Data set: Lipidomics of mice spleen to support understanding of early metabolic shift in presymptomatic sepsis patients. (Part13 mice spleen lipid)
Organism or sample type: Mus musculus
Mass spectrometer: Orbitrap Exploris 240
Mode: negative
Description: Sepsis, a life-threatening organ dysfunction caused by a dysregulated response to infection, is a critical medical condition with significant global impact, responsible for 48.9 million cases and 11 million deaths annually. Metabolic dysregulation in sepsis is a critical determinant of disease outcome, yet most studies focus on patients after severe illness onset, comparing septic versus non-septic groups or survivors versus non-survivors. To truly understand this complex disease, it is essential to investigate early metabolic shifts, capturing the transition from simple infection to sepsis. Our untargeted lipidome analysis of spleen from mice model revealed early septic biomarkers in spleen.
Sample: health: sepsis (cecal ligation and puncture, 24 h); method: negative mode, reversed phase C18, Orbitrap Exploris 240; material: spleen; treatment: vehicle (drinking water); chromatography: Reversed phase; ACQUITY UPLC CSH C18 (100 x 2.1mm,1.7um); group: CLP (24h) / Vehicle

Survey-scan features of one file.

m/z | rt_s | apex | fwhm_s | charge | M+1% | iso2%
566.346 | 86 | 1.6e6 | 4 | 1 | 32 | 8
241.056 | 86 | 1.6e6 | 3 | - | - | -
585.981 | 87 | 7.4e6 | 7 | 1 | 40 | 77
580.086 | 87 | 2.8e6 | 6 | - | - | -
589.978 | 87 | 2.1e6 | 7 | 1 | 34 | -
478.294 | 89 | 1.6e6 | 4 | 1 | 27 | 4
473.073 | 108 | 4.8e6 | 4 | 1 | 29 | 14
491.998 | 108 | 2.0e6 | 5 | 1 | 33 | 49
568.362 | 115 | 3.9e6 | 5 | 1 | 33 | 6
206.973 | 115 | 3.0e6 | 31 | - | - | -
663.994 | 119 | 2.4e6 | 9 | 1 | 47 | 17
651.104 | 120 | 3.2e7 | 7 | 1 | 52 | 35
659.999 | 120 | 7.3e6 | 9 | 1 | 53 | 89
671.029 | 120 | 4.9e6 | 8 | - | - | -
1162.162 | 120 | 4.0e6 | 5 | 1 | 77 | 62
202.079 | 120 | 3.5e6 | 5 | 1 | 10 | -
1160.164 | 120 | 3.0e6 | 5 | 1 | 109 | -
1141.239 | 120 | 3.0e6 | 5 | 1 | 105 | 103
239.060 | 121 | 4.8e7 | 5 | - | - | -
223.028 | 121 | 3.0e7 | 5 | - | - | -
313.078 | 121 | 2.2e7 | 5 | 1 | 22 | 14
581.140 | 121 | 9.2e6 | 5 | 1 | 46 | 34
1124.188 | 121 | 6.5e6 | 5 | 1 | 103 | 96
240.058 | 121 | 6.5e6 | 5 | 1 | 8 | 5
241.056 | 121 | 5.1e6 | 5 | - | - | -
224.027 | 121 | 3.6e6 | 5 | 1 | 8 | 4
571.111 | 121 | 3.3e6 | 5 | 1 | 51 | 60
297.047 | 121 | 2.8e6 | 5 | - | - | -
225.025 | 121 | 2.4e6 | 5 | - | - | -
480.309 | 121 | 6.3e6 | 4 | 1 | 24 | 5
670.028 | 123 | 8.9e6 | 9 | - | - | -
680.057 | 123 | 6.3e6 | 7 | 1 | 48 | 32
672.026 | 123 | 6.0e6 | 9 | 1 | 43 | 26
454.134 | 128 | 4.0e6 | 3 | 1 | 22 | 62
490.111 | 128 | 1.9e6 | 2 | 1 | 23 | 95
667.533 | 130 | 1.9e7 | 4 | 1 | 40 | 10
666.536 | 130 | 4.4e6 | 4 | - | - | -
445.238 | 130 | 3.5e6 | 7 | 1 | 24 | 4
206.973 | 133 | 2.7e6 | 16 | - | - | -
567.088 | 134 | 4.1e7 | 3 | 1 | 50 | 35
